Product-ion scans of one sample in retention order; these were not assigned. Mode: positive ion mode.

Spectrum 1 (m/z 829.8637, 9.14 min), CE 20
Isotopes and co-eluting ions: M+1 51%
116.0710,6631;130.0860,1655;148.0977,10000

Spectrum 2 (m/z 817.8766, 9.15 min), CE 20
70.0654,333;116.0710,10000;117.0750,1279;212.0954,781

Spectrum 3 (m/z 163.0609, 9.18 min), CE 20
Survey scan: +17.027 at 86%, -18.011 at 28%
77.0383,130;79.0545,390;91.0539,290;93.0706,441;103.0544,2791;105.0456,167;107.0494,312;120.0813,10000;131.0498,259

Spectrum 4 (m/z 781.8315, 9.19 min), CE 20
120.0815,700;148.0979,1812;150.0589,6123;166.0866,2090;177.0879,995;184.0735,10000;698.7891,1665;699.2880,1416;699.7924,667

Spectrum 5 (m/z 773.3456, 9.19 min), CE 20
86.0969,1137;120.0810,1536;132.1029,10000;133.1060,850;148.0977,708;150.0595,3738;177.0875,6133;184.0736,1212;324.1552,1810;610.7456,869;611.2502,1087;654.2649,1611;654.7645,962;690.2837,674;698.7877,9678;699.2902,7261;699.7918,3340;700.2888,987;740.2887,601;764.3324,1573;764.8380,1470;765.3460,803

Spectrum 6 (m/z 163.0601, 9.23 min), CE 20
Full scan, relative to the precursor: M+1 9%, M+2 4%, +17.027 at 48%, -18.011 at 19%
79.0546,383;103.0543,3494;107.0493,317;120.0812,10000;131.0487,358

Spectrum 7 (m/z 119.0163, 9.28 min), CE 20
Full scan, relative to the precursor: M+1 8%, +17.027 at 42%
70.0653,5833;71.0676,10000;73.0278,3127;77.0058,3221;103.0544,7628

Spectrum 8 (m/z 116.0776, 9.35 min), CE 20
70.0652,10000;71.0683,486;72.0805,283

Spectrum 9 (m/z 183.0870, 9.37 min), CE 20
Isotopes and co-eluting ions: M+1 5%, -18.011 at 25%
69.0334,10000

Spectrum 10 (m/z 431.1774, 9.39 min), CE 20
94.0654,2668;132.1025,875;136.0767,1293;146.0612,699;192.0657,4578;209.0925,10000;210.0959,1504;212.0951,1049

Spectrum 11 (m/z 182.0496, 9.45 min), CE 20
91.0543,6753;92.0573,901;95.0494,3047;96.0523,310;103.0549,314;105.0453,311;107.0499,772;109.0645,307;118.0667,307;119.0502,3977;120.0530,392;123.0447,5596;124.0479,435;136.0424,587;136.0763,10000;137.0796,963;147.0445,1448;165.0550,2213;166.0597,302

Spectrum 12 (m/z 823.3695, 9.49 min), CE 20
118.0867,4976;132.1028,10000;177.0870,4758;698.7866,5815;699.2917,6104

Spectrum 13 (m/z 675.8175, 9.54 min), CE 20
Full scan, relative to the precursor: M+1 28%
102.0553,437;145.0616,409;184.0734,451;187.0715,252;274.1018,578;331.1248,199;428.1410,236;445.2550,789;446.1528,543;471.2264,235;574.2969,647;575.2946,261;593.2172,461;616.1788,673;617.1782,266;645.3324,1346;646.3410,421;666.8141,331;667.3130,260;675.8192,10000

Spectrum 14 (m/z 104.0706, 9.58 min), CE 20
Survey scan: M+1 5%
102.1276,10000

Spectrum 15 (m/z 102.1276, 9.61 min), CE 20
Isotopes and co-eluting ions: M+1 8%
74.0954,726;102.1279,10000

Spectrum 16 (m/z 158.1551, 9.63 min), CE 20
83.0495,4785;101.0597,5371;158.1547,10000

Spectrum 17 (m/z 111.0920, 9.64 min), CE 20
95.0605,10000;111.0910,9658

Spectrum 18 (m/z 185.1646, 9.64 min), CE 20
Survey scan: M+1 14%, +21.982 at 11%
112.0764,10000

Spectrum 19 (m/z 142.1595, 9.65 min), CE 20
85.0284,10000

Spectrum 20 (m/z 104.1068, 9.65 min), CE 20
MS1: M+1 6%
88.0763,74;104.1069,10000

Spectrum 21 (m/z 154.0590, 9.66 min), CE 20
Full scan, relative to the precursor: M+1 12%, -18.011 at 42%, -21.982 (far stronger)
136.0478,10000

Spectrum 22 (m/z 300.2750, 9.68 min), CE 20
72.0812,4141;118.0869,7593;132.0768,3745;298.3467,9170;300.2772,10000

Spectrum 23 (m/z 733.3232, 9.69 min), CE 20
184.0741,4343;733.3333,10000

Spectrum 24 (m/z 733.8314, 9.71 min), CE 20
645.3289,2248;733.8350,10000

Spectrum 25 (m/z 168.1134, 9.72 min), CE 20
95.0607,10000;96.0683,2656

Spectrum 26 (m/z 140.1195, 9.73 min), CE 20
95.0606,10000

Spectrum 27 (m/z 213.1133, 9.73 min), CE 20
197.0957,10000

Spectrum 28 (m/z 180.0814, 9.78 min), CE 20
69.0338,6060;85.0285,10000;90.0542,3137;97.0286,4221;136.0767,3196

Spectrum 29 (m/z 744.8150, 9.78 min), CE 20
744.3229,10000;744.8233,6899

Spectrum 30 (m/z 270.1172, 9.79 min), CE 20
90.0549,10000;91.0584,379

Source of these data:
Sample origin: Homo sapiens
MS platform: Bruker Impact II QqTOF
Clinical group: compensated NAFLD-related cirrhosis
Material: serum
Method: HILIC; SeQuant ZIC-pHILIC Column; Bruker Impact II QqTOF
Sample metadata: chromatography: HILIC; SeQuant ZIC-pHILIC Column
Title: Cirrhosis-related metabolomics study
Accession: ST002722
